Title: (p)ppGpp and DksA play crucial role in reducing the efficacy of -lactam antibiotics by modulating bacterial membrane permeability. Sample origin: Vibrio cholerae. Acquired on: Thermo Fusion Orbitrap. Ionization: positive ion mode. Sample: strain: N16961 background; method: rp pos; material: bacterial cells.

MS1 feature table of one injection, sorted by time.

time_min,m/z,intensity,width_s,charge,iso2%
11.36,369.3364,1.0e4,7,-,-
11.39,378.3348,2.5e4,7,-,-
11.39,540.5355,1.7e4,12,-,-
11.39,774.5271,1.1e4,21,-,-
11.42,498.4882,3.3e4,7,-,-
11.42,706.5006,2.6e4,14,1,38
11.42,350.7150,2.5e4,12,-,-
11.42,684.4589,2.5e4,14,1,-
11.42,715.0009,2.3e4,16,2,-
11.42,653.4418,2.3e4,11,-,-
11.42,356.3160,2.1e4,7,-,-
11.42,730.4750,2.1e4,16,2,-
11.42,521.4567,2.1e4,39,1,-
11.42,285.2214,1.6e4,23,-,-
11.42,814.5109,1.4e4,11,-,-
11.42,726.5289,1.0e4,7,-,-
11.42,467.1023,7.4e3,32,-,-
11.42,228.1958,6.5e3,21,-,-
11.45,533.2851,3.9e4,9,-,-
11.45,475.2820,1.5e4,7,-,-
11.45,339.2894,1.4e4,11,-,-
11.45,102.0996,1.2e4,50,-,-
11.45,628.2678,8.7e3,23,-,-
11.45,285.1912,8.5e3,36,-,-
11.45,273.2425,6.9e3,36,-,-
11.45,131.9614,6.5e3,29,-,-
11.45,100.1122,5.8e3,27,-,-
11.45,693.4698,5.6e3,9,-,-
11.48,431.2091,4.1e4,7,-,-
11.48,130.9636,8.3e3,25,-,-
11.48,354.6681,7.3e3,18,-,-
11.48,125.0390,7.2e3,34,-,-
11.51,368.4251,2.3e4,14,-,-
11.51,120.9808,1.5e4,23,-,-
11.51,386.7327,1.5e4,16,-,-
11.51,137.0295,6.5e3,9,-,-
11.54,737.5092,2.5e4,11,-,-
11.54,370.7582,2.4e4,18,2,-
11.54,370.7483,1.9e4,9,-,-
11.54,379.7348,1.6e4,11,-,-
11.54,312.3260,1.0e4,11,-,-
11.54,129.0911,6.6e3,18,-,-
11.54,259.0664,5.7e3,9,-,-
11.57,727.5075,3.6e4,9,2,-
11.57,743.9829,2.6e4,9,1,-
11.57,275.2370,2.0e4,28,-,-
11.57,816.4485,1.4e4,12,-,-
11.57,372.3190,8.6e3,30,-,-
11.57,154.9647,8.2e3,36,-,-
11.60,485.8429,2.2e4,7,2,-
11.60,447.3467,1.2e4,28,-,-
11.60,742.5246,1.1e4,12,-,-
11.60,75.0442,8.2e3,7,-,-
11.60,194.1176,7.6e3,36,-,-
11.60,715.4529,6.4e3,12,-,-
11.63,547.4585,4.2e4,9,-,-
11.63,663.4540,4.0e4,25,-,-
11.63,721.6473,3.1e4,16,-,-
11.63,711.4527,3.1e4,16,-,-
11.63,685.4351,1.7e4,19,-,-
11.63,680.4811,1.4e4,25,-,-
11.63,722.6611,1.4e4,18,-,-
11.63,407.3329,1.2e4,14,-,-
11.69,887.6265,2.3e4,9,2,-
11.69,382.3319,1.1e4,11,-,-
11.72,406.3293,4.2e4,16,-,-
11.72,435.2050,3.7e4,9,-,-
11.72,419.2294,3.6e4,9,-,-
11.72,401.2479,3.2e4,9,-,-
11.72,441.2003,2.7e4,9,-,-
11.72,430.2013,2.3e4,9,-,-
11.72,466.3504,2.2e4,9,-,-
11.72,287.2369,2.1e4,14,-,-
11.72,647.4646,1.9e4,28,-,-
11.75,556.8927,2.6e4,9,-,-
11.75,493.2510,2.2e4,9,-,-
11.75,664.4577,1.9e4,23,-,-
11.75,589.4288,1.8e4,14,-,-
11.75,633.4551,1.6e4,11,-,-
11.75,537.5358,1.5e4,23,-,-
11.75,559.5176,1.4e4,14,-,-
11.75,672.5259,1.3e4,7,-,-
11.75,477.2927,1.3e4,12,-,-
11.78,501.3763,4.3e4,11,-,-
11.78,540.4471,4.1e4,11,1,-
11.78,584.4733,3.6e4,9,1,-
11.78,545.4025,3.5e4,11,-,-
11.78,628.4993,2.5e4,9,-,-
11.78,369.2976,2.1e4,11,-,-
11.78,386.7251,1.4e4,12,-,-
11.78,336.6993,1.1e4,9,-,-
11.78,680.5130,1.1e4,23,-,-
11.78,495.4408,1.0e4,18,-,-
11.78,421.3290,9.7e3,16,-,-
11.78,102.0995,9.6e3,11,-,-
11.78,792.5746,8.7e3,12,-,-
11.78,388.3421,8.6e3,16,-,-
11.78,547.4720,7.0e3,11,-,-
11.81,556.5301,4.2e4,14,1,-
11.81,771.5155,3.7e4,18,-,-
